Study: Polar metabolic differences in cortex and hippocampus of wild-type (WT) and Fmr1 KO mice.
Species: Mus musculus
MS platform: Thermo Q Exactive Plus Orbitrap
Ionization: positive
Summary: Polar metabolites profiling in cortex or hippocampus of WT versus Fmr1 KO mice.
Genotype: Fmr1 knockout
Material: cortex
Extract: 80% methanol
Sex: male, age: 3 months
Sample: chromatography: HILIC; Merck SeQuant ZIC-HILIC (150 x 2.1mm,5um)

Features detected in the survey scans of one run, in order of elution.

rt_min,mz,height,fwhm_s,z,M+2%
11.39,606.084,3.7e5,17,-,-
11.39,883.791,2.4e5,7,-,-
11.39,527.034,2.1e5,17,-,-
11.39,991.113,2.0e5,17,-,-
11.39,984.112,1.8e5,22,-,-
11.39,935.717,1.7e5,22,2,-
11.39,800.572,1.5e5,9,-,-
11.39,284.043,1.3e5,13,-,-
11.39,542.058,7.0e4,9,-,-
11.41,933.108,2.3e5,16,-,-
11.41,986.172,1.5e5,26,-,-
11.41,628.068,8.7e4,7,-,-
11.41,280.162,7.9e4,51,-,-
11.43,932.830,3.9e5,16,-,-
11.43,191.139,2.3e5,19,-,-
11.43,989.936,1.7e5,25,-,-
11.43,883.631,1.2e5,22,-,-
11.46,934.886,1.7e5,32,-,-
11.46,985.700,1.4e5,25,-,-
11.46,984.289,1.3e5,9,-,-
11.48,218.150,3.0e5,20,-,-
11.51,672.605,3.9e5,22,-,-
11.51,739.666,3.6e5,19,-,-
11.51,853.418,2.8e5,14,-,-
11.51,822.071,2.6e5,13,-,-
11.53,693.718,6.2e5,12,-,-
11.53,672.636,6.0e5,14,-,-
11.53,693.781,5.9e5,14,-,-
11.53,792.569,4.8e5,14,-,-
11.53,792.784,4.5e5,9,-,-
11.53,715.869,4.5e5,17,-,-
11.53,822.034,4.4e5,14,-,-
11.53,672.758,4.2e5,14,-,-
11.53,739.296,2.9e5,7,-,-
11.53,693.844,2.7e5,23,-,-
11.53,652.794,2.2e5,12,-,-
11.53,715.418,1.8e5,19,-,-
11.56,739.966,6.4e5,9,-,-
11.56,672.667,6.4e5,10,-,-
11.56,792.749,6.1e5,14,-,-
11.56,693.625,5.2e5,14,-,-
11.56,853.344,5.2e5,4,-,-
11.56,792.604,5.2e5,20,-,-
11.56,887.758,5.1e5,13,-,-
11.56,715.837,4.1e5,9,-,-
11.56,693.813,3.2e5,15,-,-
11.56,964.692,3.1e5,14,-,-
11.56,792.033,2.9e5,19,-,-
11.56,924.538,2.8e5,14,-,-
11.56,653.000,2.6e5,7,-,-
11.56,764.721,2.6e5,14,-,-
11.56,740.498,2.5e5,12,-,-
11.56,693.155,2.1e5,7,-,-
11.56,740.100,2.0e5,17,-,-
11.58,133.097,6.5e5,23,-,-
11.58,716.128,6.3e5,22,-,-
11.58,792.498,5.8e5,6,-,-
11.58,792.642,5.7e5,12,-,-
11.58,672.697,5.6e5,16,-,-
11.58,672.788,5.5e5,14,-,-
11.58,652.882,4.8e5,16,-,-
11.58,652.971,4.2e5,12,-,-
11.58,740.433,4.2e5,10,-,-
11.58,924.495,4.1e5,10,-,-
11.58,739.698,3.9e5,16,3,-
11.58,964.736,3.8e5,14,-,-
11.58,652.942,3.8e5,12,-,-
11.58,672.241,3.7e5,12,3,-
11.58,821.887,3.6e5,17,-,-
11.58,715.385,3.2e5,9,-,-
11.58,652.852,3.1e5,14,-,-
11.58,821.850,3.0e5,16,-,-
11.58,853.535,2.8e5,17,-,-
11.58,887.475,2.4e5,16,-,-
11.58,634.229,2.3e5,12,-,-
11.58,276.155,1.5e5,14,-,-
11.60,853.498,6.1e5,12,-,-
11.60,792.713,5.4e5,17,-,-
11.60,853.574,4.8e5,14,-,-
11.60,765.205,4.6e5,22,-,-
11.60,884.788,4.5e5,12,-,-
11.60,924.580,4.2e5,14,-,-
11.60,821.960,4.2e5,10,-,-
11.60,716.225,4.1e5,9,-,-
11.60,742.598,3.8e5,9,-,-
11.60,696.217,3.4e5,10,-,-
11.60,853.460,3.4e5,19,-,-
11.60,765.136,3.3e5,13,-,-
11.60,964.648,3.2e5,10,-,-
11.60,821.998,3.0e5,22,-,-
11.60,924.454,2.9e5,10,-,-
11.60,887.557,2.8e5,19,-,-
11.60,792.819,2.6e5,23,-,-
11.60,740.067,2.5e5,14,-,-
11.60,115.087,2.3e5,28,-,-
11.60,652.354,2.3e5,7,-,-
11.60,766.100,2.0e5,13,-,-
11.60,716.676,1.6e5,7,-,-
11.63,716.161,5.3e5,13,-,-
11.63,765.170,5.3e5,9,-,-
11.63,765.447,5.1e5,7,-,-
11.63,715.902,5.0e5,23,-,-
11.63,792.676,4.9e5,16,-,-
11.63,765.517,4.9e5,13,-,-
11.63,765.482,4.5e5,9,-,-
11.63,716.192,4.2e5,23,-,-
11.63,693.186,3.6e5,16,-,-
11.63,792.891,3.6e5,12,-,-
11.63,715.516,3.5e5,12,-,-
11.63,821.774,3.2e5,22,3,-
11.63,693.466,2.8e5,10,1,-
11.63,742.531,2.8e5,10,-,-
11.63,718.610,2.3e5,10,-,-
11.63,964.821,2.3e5,23,-,-
11.63,672.151,2.1e5,14,3,-
11.63,742.364,1.9e5,19,3,-
11.63,795.641,1.7e5,13,-,-
11.63,718.806,1.7e5,6,-,-
11.63,696.311,1.7e5,19,-,-
11.63,856.535,1.5e5,15,-,-
11.65,693.594,6.3e5,20,-,-
11.65,887.636,4.6e5,16,-,-
11.65,424.102,3.4e5,20,-,-
11.65,718.740,3.2e5,12,-,-
11.65,696.155,2.7e5,17,-,-
11.65,822.184,2.1e5,14,-,-
11.65,652.440,1.9e5,25,-,-
11.65,794.781,1.8e5,13,-,-
11.68,693.561,5.7e5,13,-,-
11.68,696.185,3.8e5,10,-,-
11.68,795.389,3.1e5,14,-,-
11.68,718.675,3.0e5,16,-,-
11.68,652.824,2.9e5,23,-,-
11.68,821.812,2.8e5,16,-,-
11.68,742.632,2.7e5,14,-,-
11.68,742.564,2.7e5,7,-,-
11.68,768.205,2.4e5,13,-,-
11.68,362.985,2.1e5,20,-,-
11.68,824.922,2.0e5,22,-,-
11.70,739.999,5.7e5,12,-,-
11.70,887.717,3.4e5,13,-,-
11.70,652.912,3.4e5,17,-,-
11.70,884.472,3.3e5,7,-,-
11.70,768.063,2.8e5,10,-,-
11.70,768.134,2.5e5,9,-,-
11.70,675.060,2.3e5,7,-,-
11.72,795.499,2.9e5,7,-,-
11.72,406.145,2.1e5,15,-,-
11.75,672.545,3.1e5,23,-,-
11.75,322.993,3.0e5,17,-,-
11.75,696.091,2.3e5,20,-,-
11.75,718.579,2.3e5,13,-,-
11.77,675.029,2.2e5,15,-,-
11.77,934.219,1.3e5,19,-,-
11.80,340.019,3.2e5,16,-,-
11.80,932.774,1.8e5,19,-,-
11.80,344.974,1.4e5,13,-,-
11.82,86.097,5.6e5,6,-,-
11.82,934.162,3.7e5,15,-,-
11.82,989.936,1.3e5,25,-,-
11.85,840.397,2.0e5,19,-,-
11.85,989.054,1.9e5,67,-,-
11.85,189.135,1.9e5,19,-,-
11.85,340.063,1.3e5,25,-,-
11.87,987.465,1.6e5,16,-,-
11.87,693.876,9.4e4,10,-,-
11.89,933.442,1.9e5,51,-,-
11.89,934.940,1.9e5,16,-,-
11.89,183.110,9.9e4,15,-,-
11.92,989.877,1.6e5,15,-,-
11.92,306.075,7.4e4,6,-,-
11.94,883.838,1.5e5,29,-,-
11.94,989.818,1.3e5,32,-,-
11.94,883.889,1.1e5,7,-,-
11.94,765.515,1.1e5,6,-,-
11.94,764.858,1.0e5,12,-,-
11.94,89.060,6.7e4,13,-,-
11.97,765.274,2.0e5,12,-,-
11.97,987.878,1.3e5,15,-,-
11.99,932.886,1.9e5,41,-,-
11.99,991.231,6.7e4,13,2,-
11.99,310.087,6.3e4,19,-,-
12.02,742.565,1.6e5,20,-,-
12.02,405.009,1.4e5,16,-,-
12.02,545.981,9.0e4,16,-,-
12.02,883.628,8.2e4,15,-,-
12.04,884.418,1.7e5,12,-,-
12.04,987.583,1.6e5,20,-,-
12.04,987.698,1.4e5,23,-,-
12.04,210.196,8.9e4,34,-,-
12.04,205.086,6.5e4,12,-,-
12.06,98.097,1.3e5,68,-,-
12.09,250.038,1.4e5,20,-,-
12.09,545.966,1.3e5,16,-,-
12.14,765.206,1.1e5,15,-,-
12.16,148.060,1.1e5,45,-,-
12.16,111.044,7.0e4,22,-,-
12.19,840.698,2.3e5,12,-,-
12.19,840.599,1.6e5,13,-,-
12.19,152.057,1.2e5,68,-,-
